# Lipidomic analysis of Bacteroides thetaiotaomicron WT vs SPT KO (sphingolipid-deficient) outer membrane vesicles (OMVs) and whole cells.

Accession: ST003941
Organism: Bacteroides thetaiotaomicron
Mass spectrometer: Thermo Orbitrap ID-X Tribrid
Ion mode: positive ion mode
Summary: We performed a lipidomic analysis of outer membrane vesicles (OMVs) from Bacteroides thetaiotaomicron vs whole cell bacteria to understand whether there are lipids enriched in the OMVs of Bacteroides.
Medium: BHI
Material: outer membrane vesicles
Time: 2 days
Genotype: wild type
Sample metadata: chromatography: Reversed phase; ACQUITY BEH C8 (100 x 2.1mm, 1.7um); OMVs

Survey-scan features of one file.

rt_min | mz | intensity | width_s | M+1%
13.46 | 733.784 | 5.7e4 | 6 | -
13.46 | 299.162 | 5.6e4 | 3 | -
13.46 | 810.784 | 5.3e4 | 3 | -
13.47 | 782.755 | 1.7e5 | 60 | -
13.47 | 790.753 | 1.3e5 | 24 | -
13.47 | 690.789 | 8.6e4 | 33 | -
13.47 | 530.896 | 8.6e4 | 39 | -
13.47 | 316.880 | 5.3e4 | 10 | -
13.47 | 974.683 | 5.1e4 | 6 | -
13.47 | 454.910 | 3.1e5 | 82 | -
13.47 | 516.880 | 2.1e5 | 41 | -
13.47 | 234.950 | 2.1e5 | 152 | -
13.47 | 858.741 | 1.1e5 | 25 | -
13.47 | 570.823 | 8.3e4 | 25 | -
13.47 | 1068.670 | 7.0e4 | 9 | -
13.47 | 672.804 | 6.7e4 | 4 | -
13.47 | 826.740 | 5.6e4 | 5 | -
13.47 | 400.938 | 5.5e4 | 76 | -
13.47 | 220.935 | 5.4e4 | 8 | -
13.47 | 534.858 | 5.3e4 | 7 | -
13.47 | 263.934 | 5.0e4 | 11 | -
13.48 | 404.933 | 7.7e4 | 43 | -
13.48 | 621.815 | 5.5e4 | 7 | -
13.48 | 907.727 | 5.3e4 | 3 | -
13.48 | 427.282 | 5.2e4 | 12 | -
13.48 | 244.264 | 1.4e5 | 175 | -
13.49 | 545.830 | 1.6e5 | 8 | -
13.49 | 648.801 | 8.5e4 | 33 | -
13.49 | 557.840 | 7.9e4 | 33 | -
13.49 | 833.746 | 7.3e4 | 15 | -
13.49 | 836.757 | 6.5e4 | 2 | -
13.49 | 607.826 | 5.4e4 | 18 | -
13.50 | 802.737 | 2.4e5 | 38 | -
13.50 | 714.767 | 2.1e5 | 68 | -
13.50 | 579.823 | 1.3e5 | 20 | -
13.50 | 330.896 | 1.2e5 | 40 | -
13.50 | 518.843 | 1.1e5 | 17 | -
13.50 | 1000.682 | 1.0e5 | 25 | -
13.50 | 635.800 | 9.7e4 | 25 | -
13.50 | 559.845 | 9.6e4 | 24 | -
13.50 | 521.852 | 9.4e4 | 5 | -
13.50 | 761.761 | 7.8e4 | 30 | -
13.50 | 268.926 | 7.4e4 | 67 | -
13.50 | 962.911 | 7.2e4 | 8 | -
13.50 | 782.813 | 5.2e4 | 15 | -
13.50 | 802.788 | 5.2e4 | 3 | -
13.50 | 508.882 | 4.0e5 | 67 | -
13.50 | 748.765 | 2.0e5 | 29 | -
13.50 | 641.794 | 1.2e5 | 18 | -
13.50 | 492.842 | 1.1e5 | 25 | -
13.50 | 441.898 | 1.0e5 | 43 | -
13.50 | 946.709 | 9.8e4 | 31 | -
13.50 | 344.912 | 8.4e4 | 37 | -
13.50 | 864.708 | 8.1e4 | 26 | -
13.50 | 839.739 | 6.7e4 | 7 | -
13.50 | 811.762 | 5.7e4 | 9 | -
13.50 | 655.808 | 5.1e4 | 4 | -
13.50 | 988.694 | 5.1e4 | 2 | -
13.51 | 754.782 | 2.7e5 | 40 | -
13.51 | 870.724 | 1.8e5 | 36 | -
13.51 | 446.911 | 1.6e5 | 109 | -
13.51 | 762.780 | 1.1e5 | 20 | -
13.51 | 566.823 | 8.5e4 | 42 | -
13.51 | 506.858 | 8.0e4 | 30 | -
13.51 | 622.801 | 7.2e4 | 23 | -
13.51 | 792.746 | 6.6e4 | 4 | -
13.51 | 594.801 | 6.4e4 | 15 | -
13.51 | 901.733 | 5.3e4 | 5 | -
13.52 | 400.879 | 3.6e5 | 218 | -
13.52 | 390.917 | 2.2e5 | 54 | -
13.52 | 362.886 | 2.2e5 | 46 | -
13.52 | 617.816 | 1.2e5 | 14 | -
13.52 | 586.831 | 9.6e4 | 25 | -
13.52 | 967.867 | 9.1e4 | 11 | 84
13.52 | 243.952 | 7.3e4 | 80 | -
13.52 | 737.783 | 6.3e4 | 6 | -
13.52 | 798.764 | 6.0e4 | 4 | -
13.52 | 686.794 | 3.2e5 | 48 | -
13.52 | 530.837 | 2.7e5 | 137 | -
13.52 | 456.317 | 1.5e5 | 147 | -
13.52 | 584.868 | 1.5e5 | 51 | -
13.52 | 359.895 | 1.3e5 | 31 | -
13.52 | 469.329 | 1.1e5 | 87 | -
13.52 | 398.884 | 1.1e5 | 55 | -
13.52 | 743.775 | 9.5e4 | 25 | -
13.52 | 478.826 | 8.9e4 | 21 | -
13.52 | 682.794 | 8.8e4 | 10 | -
13.52 | 712.790 | 8.4e4 | 23 | -
13.52 | 685.804 | 8.4e4 | 12 | -
13.52 | 272.295 | 7.9e4 | 73 | -
13.52 | 804.768 | 7.0e4 | 41 | -
13.52 | 289.925 | 6.7e4 | 32 | -
13.52 | 805.746 | 6.6e4 | 12 | -
13.52 | 673.782 | 6.4e4 | 12 | -
13.52 | 686.439 | 6.1e4 | 18 | -
13.52 | 781.768 | 5.3e4 | 7 | -
13.52 | 1071.679 | 5.0e4 | 4 | -
13.53 | 511.836 | 1.0e5 | 19 | -
13.53 | 651.810 | 9.1e4 | 32 | -
13.53 | 475.837 | 8.6e4 | 35 | -
13.53 | 598.884 | 6.0e4 | 4 | -
13.53 | 777.769 | 5.7e4 | 10 | -
13.54 | 457.272 | 1.8e5 | 160 | -
13.54 | 830.768 | 1.2e5 | 23 | -
13.54 | 604.817 | 9.0e4 | 24 | -
13.54 | 218.911 | 8.7e4 | 44 | -
13.54 | 600.818 | 8.5e4 | 21 | -
13.54 | 918.729 | 8.0e4 | 17 | -
13.54 | 628.818 | 7.5e4 | 14 | -
13.54 | 776.795 | 7.2e4 | 24 | -
13.54 | 565.828 | 6.8e4 | 12 | -
13.54 | 570.852 | 3.7e5 | 54 | 13
13.54 | 452.870 | 2.9e5 | 229 | -
13.54 | 584.809 | 2.4e5 | 149 | -
13.54 | 448.834 | 2.1e5 | 61 | -
13.54 | 638.840 | 2.1e5 | 45 | -
13.54 | 660.795 | 2.1e5 | 52 | -
13.54 | 644.802 | 1.2e5 | 28 | -
13.54 | 646.838 | 1.0e5 | 36 | -
13.54 | 413.866 | 9.9e4 | 42 | -
13.54 | 771.775 | 7.9e4 | 14 | -
13.54 | 290.296 | 7.8e4 | 62 | -
13.54 | 713.781 | 6.8e4 | 4 | -
13.54 | 860.735 | 6.0e4 | 10 | -
13.54 | 1076.667 | 6.0e4 | 3 | -
13.54 | 570.458 | 5.5e4 | 23 | -
13.54 | 663.489 | 5.2e4 | 4 | -
13.55 | 692.812 | 2.4e5 | 39 | -
13.55 | 700.810 | 1.9e5 | 40 | -
13.55 | 850.742 | 1.4e5 | 32 | -
13.55 | 412.899 | 8.0e4 | 40 | -
13.55 | 215.921 | 7.8e4 | 35 | -
13.55 | 543.824 | 7.4e4 | 30 | -
13.55 | 300.914 | 7.1e4 | 47 | -
13.55 | 708.804 | 5.1e4 | 11 | -
13.56 | 604.792 | 3.0e5 | 39 | -
13.56 | 318.876 | 2.9e5 | 150 | -
13.56 | 576.815 | 1.3e5 | 21 | -
13.56 | 822.769 | 1.2e5 | 34 | -
13.56 | 290.925 | 1.1e5 | 37 | -
13.56 | 613.817 | 9.9e4 | 19 | -
13.56 | 304.285 | 9.8e4 | 150 | -
13.56 | 322.952 | 8.2e4 | 39 | -
13.56 | 758.777 | 7.3e4 | 28 | -
13.56 | 689.769 | 5.7e4 | 18 | -
13.56 | 487.858 | 8.3e4 | 39 | -
13.56 | 716.789 | 6.4e4 | 7 | -
13.56 | 422.835 | 5.7e4 | 26 | -
13.56 | 316.881 | 5.0e4 | 5 | -
13.57 | 250.178 | 1.0e5 | 59 | -
13.57 | 727.767 | 9.2e4 | 18 | -
13.57 | 351.896 | 8.1e4 | 36 | -
13.57 | 693.773 | 7.3e4 | 20 | -
13.57 | 811.763 | 6.9e4 | 4 | -
13.57 | 955.867 | 6.8e4 | 9 | -
13.57 | 648.462 | 6.7e4 | 44 | -
13.57 | 518.860 | 5.8e4 | 19 | -
13.58 | 816.752 | 2.0e5 | 43 | -
13.58 | 844.725 | 1.6e5 | 60 | -
13.58 | 438.379 | 1.4e5 | 157 | -
13.58 | 630.841 | 1.3e5 | 61 | -
13.58 | 696.782 | 9.8e4 | 20 | -
13.58 | 466.871 | 8.9e4 | 57 | -
13.58 | 742.798 | 8.0e4 | 38 | -
13.58 | 625.812 | 5.8e4 | 6 | -
13.58 | 634.798 | 5.7e4 | 13 | -
13.58 | 354.886 | 5.4e4 | 20 | -
13.58 | 1062.687 | 5.4e4 | 5 | -
13.58 | 938.712 | 9.4e4 | 33 | -
13.58 | 730.775 | 9.2e4 | 36 | -
13.58 | 878.722 | 8.9e4 | 33 | -
13.58 | 368.901 | 5.3e4 | 14 | -
13.58 | 680.828 | 5.2e4 | 15 | -
13.58 | 826.740 | 5.2e4 | 4 | -
13.59 | 675.788 | 1.2e5 | 14 | -
13.59 | 444.888 | 9.4e4 | 23 | -
13.59 | 621.782 | 5.7e4 | 2 | -
13.59 | 681.804 | 5.2e4 | 5 | -
13.59 | 898.755 | 5.0e4 | 4 | -
13.59 | 678.796 | 3.1e5 | 51 | -
13.59 | 576.869 | 1.6e5 | 50 | -
13.59 | 254.910 | 7.3e4 | 49 | -
13.59 | 920.711 | 6.4e4 | 5 | -
13.59 | 891.718 | 5.7e4 | 8 | -
13.59 | 698.829 | 5.6e4 | 13 | -
13.59 | 803.741 | 5.3e4 | 3 | -
13.59 | 427.282 | 5.0e4 | 5 | -
13.60 | 624.824 | 4.0e5 | 51 | -
13.60 | 386.864 | 3.9e5 | 194 | -
13.60 | 432.896 | 3.9e5 | 99 | -
13.60 | 618.807 | 3.7e5 | 38 | 23
13.60 | 740.767 | 3.4e5 | 46 | -
13.60 | 562.854 | 3.3e5 | 65 | 11
13.60 | 462.850 | 2.3e5 | 62 | -
13.60 | 563.815 | 1.2e5 | 37 | -
13.60 | 495.870 | 1.0e5 | 37 | -
13.60 | 734.800 | 8.4e4 | 65 | -
13.60 | 421.233 | 7.6e4 | 37 | -
13.60 | 539.838 | 6.6e4 | 8 | -
13.60 | 925.713 | 6.3e4 | 3 | -
